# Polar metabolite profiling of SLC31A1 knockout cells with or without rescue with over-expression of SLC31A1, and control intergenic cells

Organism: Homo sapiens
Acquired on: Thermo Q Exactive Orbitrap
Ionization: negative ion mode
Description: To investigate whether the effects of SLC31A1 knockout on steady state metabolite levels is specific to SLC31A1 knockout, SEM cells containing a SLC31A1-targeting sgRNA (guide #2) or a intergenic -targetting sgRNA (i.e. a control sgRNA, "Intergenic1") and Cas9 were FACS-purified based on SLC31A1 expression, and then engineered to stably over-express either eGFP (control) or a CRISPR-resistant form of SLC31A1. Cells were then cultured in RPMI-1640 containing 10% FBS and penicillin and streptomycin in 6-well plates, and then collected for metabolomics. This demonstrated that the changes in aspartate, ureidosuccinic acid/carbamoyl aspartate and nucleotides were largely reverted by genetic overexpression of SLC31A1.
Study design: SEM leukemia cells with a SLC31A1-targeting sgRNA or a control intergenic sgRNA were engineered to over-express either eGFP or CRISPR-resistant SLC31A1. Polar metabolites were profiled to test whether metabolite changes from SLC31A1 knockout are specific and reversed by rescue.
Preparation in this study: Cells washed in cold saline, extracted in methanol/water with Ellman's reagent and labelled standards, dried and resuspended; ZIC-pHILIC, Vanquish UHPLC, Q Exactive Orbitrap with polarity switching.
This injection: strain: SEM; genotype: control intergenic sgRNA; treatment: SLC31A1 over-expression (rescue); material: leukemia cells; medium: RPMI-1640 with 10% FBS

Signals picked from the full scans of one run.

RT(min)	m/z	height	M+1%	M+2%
0.08	94.981	2.1e7	-	-
0.25	94.981	1.9e7	-	-
0.28	107.036	5.2e6	-	-
0.28	106.041	4.9e6	-	-
0.35	94.981	1.7e7	-	-
0.45	94.981	1.9e7	-	-
0.60	153.997	5.1e6	-	-
0.68	94.981	1.9e7	-	-
0.92	94.981	2.1e7	-	-
1.03	94.981	1.9e7	-	-
1.30	94.981	2.0e7	-	-
1.62	885.551	1.2e7	49	-
1.65	788.547	6.3e6	51	-
1.67	339.200	3.2e7	21	5
1.67	846.588	4.4e6	-	-
1.70	311.169	2.7e8	19	4
1.70	325.185	1.7e8	19	4
1.70	374.246	1.7e7	24	3
1.75	297.153	2.0e8	17	5
1.75	298.943	8.0e7	5	4
1.75	820.572	7.2e6	49	18
1.75	313.175	4.7e6	14	-
1.75	435.959	4.0e6	12	12
1.78	735.174	2.7e7	40	17
1.78	255.233	2.3e7	-	-
1.78	283.264	1.2e7	-	-
1.78	349.009	7.9e6	-	-
1.80	283.138	4.0e6	-	-
1.81	379.007	8.9e8	16	8
1.81	226.018	3.9e8	9	4
1.81	333.014	9.8e7	15	10
1.81	350.976	7.7e7	15	8
1.81	242.013	7.6e7	-	-
1.81	306.986	5.3e7	12	8
1.81	721.158	2.3e7	31	17
1.81	454.969	1.6e7	24	9
1.81	749.189	1.3e7	41	-
1.81	347.035	1.3e7	14	-
1.81	332.006	1.0e7	-	-
1.81	169.992	8.0e6	-	-
1.81	420.034	6.7e6	-	-
1.81	152.989	6.6e6	-	-
1.81	309.153	6.2e6	20	-
1.81	180.012	4.4e6	-	-
1.81	295.138	4.1e6	29	-
1.83	422.997	8.3e8	19	8
1.83	265.029	1.5e7	11	-
1.83	364.986	1.5e7	-	-
1.83	153.997	2.5e8	7	5
1.83	847.001	9.5e7	38	26
1.83	378.987	4.7e6	-	-
1.83	256.236	4.2e6	-	-
1.85	423.027	4.4e6	-	-
1.86	289.980	1.1e7	14	10
1.86	243.016	8.2e6	-	-
1.86	293.176	7.8e6	23	-
1.88	408.981	7.3e6	16	31
1.89	274.003	5.7e6	12	-
1.89	393.023	4.2e6	15	-
1.96	547.964	7.6e7	27	40
1.96	258.008	1.8e7	10	4
1.96	210.041	4.1e6	-	-
1.99	157.123	4.1e7	9	-
1.99	165.041	1.7e7	4	9
1.99	171.139	1.5e7	12	-
2.02	289.102	1.6e7	18	4
2.04	333.092	4.8e7	16	5
2.04	192.049	6.9e7	11	5
2.04	143.108	2.8e7	8	-
2.04	212.012	4.5e6	13	33
2.06	279.045	2.4e7	12	4
2.07	94.981	1.9e7	-	-
2.07	323.035	8.3e6	13	4
2.10	242.176	1.3e7	13	-
2.10	275.136	7.1e6	10	-
2.12	224.039	9.6e6	11	4
2.12	457.054	8.4e6	24	9
2.12	268.029	5.1e6	13	5
2.12	129.092	2.5e7	8	-
2.12	136.040	4.1e6	-	-
2.14	312.055	5.4e6	15	5
2.18	115.077	1.2e7	7	-
2.20	394.966	3.9e7	15	8
2.20	257.982	5.1e6	16	13
2.20	306.986	4.8e6	14	-
2.23	129.056	4.4e6	-	-
2.28	153.023	6.3e7	4	5
2.34	129.056	5.8e6	8	-
2.36	155.986	3.1e7	7	32
2.39	161.036	1.4e7	9	-
2.39	126.996	6.4e6	8	32
2.39	199.976	6.3e6	8	36
2.39	138.020	5.3e6	-	-
2.55	94.981	2.0e7	-	-
2.55	116.907	4.3e6	-	-
2.58	153.997	9.8e6	-	-
2.60	91.022	9.2e6	4	-
2.66	138.020	8.3e6	-	-
2.76	178.992	2.5e8	8	-
2.76	193.008	1.1e8	-	-
2.76	150.002	2.9e7	-	-
2.76	161.989	5.7e6	-	-
2.76	224.978	5.2e6	-	-
2.76	164.989	4.7e6	-	-
2.76	172.958	4.1e6	-	-
2.78	448.966	5.3e6	21	-
2.87	170.001	3.3e7	7	32
2.87	150.990	6.1e6	-	-
2.87	261.937	4.9e6	-	-
2.87	126.012	4.0e6	-	-
2.90	194.011	8.8e6	4	-
2.95	148.994	1.4e8	7	-
2.95	222.982	1.2e8	8	-
2.95	446.972	7.6e7	17	-
2.95	120.999	5.0e7	7	5
2.95	122.007	2.4e7	-	-
2.95	94.981	2.2e7	-	-
2.95	180.988	1.1e7	-	-
2.95	138.020	9.2e6	-	-
2.95	147.020	8.7e6	-	-
2.95	220.019	5.8e6	-	-
2.95	161.989	5.6e6	-	-
2.98	195.004	4.9e6	-	-
3.14	154.963	6.1e6	-	-
3.16	138.020	8.0e6	-	-
3.16	353.049	4.2e6	25	3
3.19	152.989	1.2e7	-	-
3.19	121.030	9.8e6	8	-
3.30	122.991	8.3e6	-	-
3.32	126.968	8.2e6	-	-
3.32	106.041	4.1e6	-	-
3.40	458.910	1.1e8	16	17
3.43	122.991	1.7e7	-	-
3.48	124.994	6.1e6	10	-
3.51	126.968	2.1e7	-	-
3.54	122.991	2.7e7	-	-
3.54	410.961	1.5e7	16	-
3.56	124.991	5.3e6	-	-
3.61	365.975	4.0e6	-	-
3.63	427.940	1.2e8	-	-
3.63	338.958	2.7e7	-	-
3.64	428.932	9.2e7	16	4
3.64	110.991	2.4e7	6	-
3.64	153.992	1.0e7	-	-
3.67	426.938	7.5e8	-	-
3.67	292.965	5.9e7	12	-
3.67	124.994	1.3e7	-	-
3.67	520.965	1.1e7	17	-
3.67	152.971	5.9e6	-	-
3.67	490.882	5.8e6	-	-
3.67	230.947	4.3e6	-	-
3.69	382.948	1.6e7	18	-
3.69	154.963	8.3e7	-	-
3.69	126.968	3.2e7	-	-
3.69	426.907	4.8e6	-	-
3.69	136.004	4.3e6	-	-
3.72	156.959	7.6e6	-	-
3.74	291.957	4.6e6	-	-
3.75	184.961	2.2e8	-	-
3.75	228.951	4.3e7	-	-
3.75	186.957	2.0e7	8	-
3.75	822.911	1.1e7	-	-
3.77	122.991	4.9e7	-	-
3.77	229.959	1.1e7	-	-
3.77	294.960	8.4e6	-	-
3.77	289.954	7.5e6	-	-
3.79	394.987	5.6e6	-	-
3.83	185.964	1.4e7	-	-
3.83	153.993	1.3e7	-	-
3.83	155.966	5.9e6	-	-
3.83	164.018	5.2e6	-	-
3.85	139.989	1.2e7	-	-
3.91	416.947	4.6e6	-	-
3.93	107.991	2.2e7	-	-
3.93	185.969	8.2e6	-	-
3.93	823.913	4.3e6	-	-
3.98	122.991	7.3e7	-	-
3.98	139.989	2.1e7	-	-
3.98	153.988	4.1e6	-	-
4.04	135.986	6.9e6	-	-
4.06	277.944	4.7e6	-	-
4.17	152.989	3.1e8	-	-
4.17	122.991	7.4e7	9	5
4.20	110.991	5.0e7	-	-
4.20	394.987	1.2e7	-	-
4.20	171.988	8.8e6	-	-
4.20	177.979	4.4e6	-	-
4.22	232.974	1.8e7	-	-
4.22	394.944	1.8e7	-	-
4.22	258.004	4.3e6	-	-
4.25	214.987	4.1e6	-	-
4.28	257.960	4.2e6	-	-
4.30	261.980	2.8e7	-	-
4.30	812.921	1.6e7	-	-
4.30	181.992	5.8e6	-	-
4.33	258.985	4.1e8	-	-
4.33	259.985	3.0e8	-	-
4.33	242.982	1.9e7	-	-
4.33	153.988	4.4e6	-	-
4.33	257.873	4.2e6	-	-
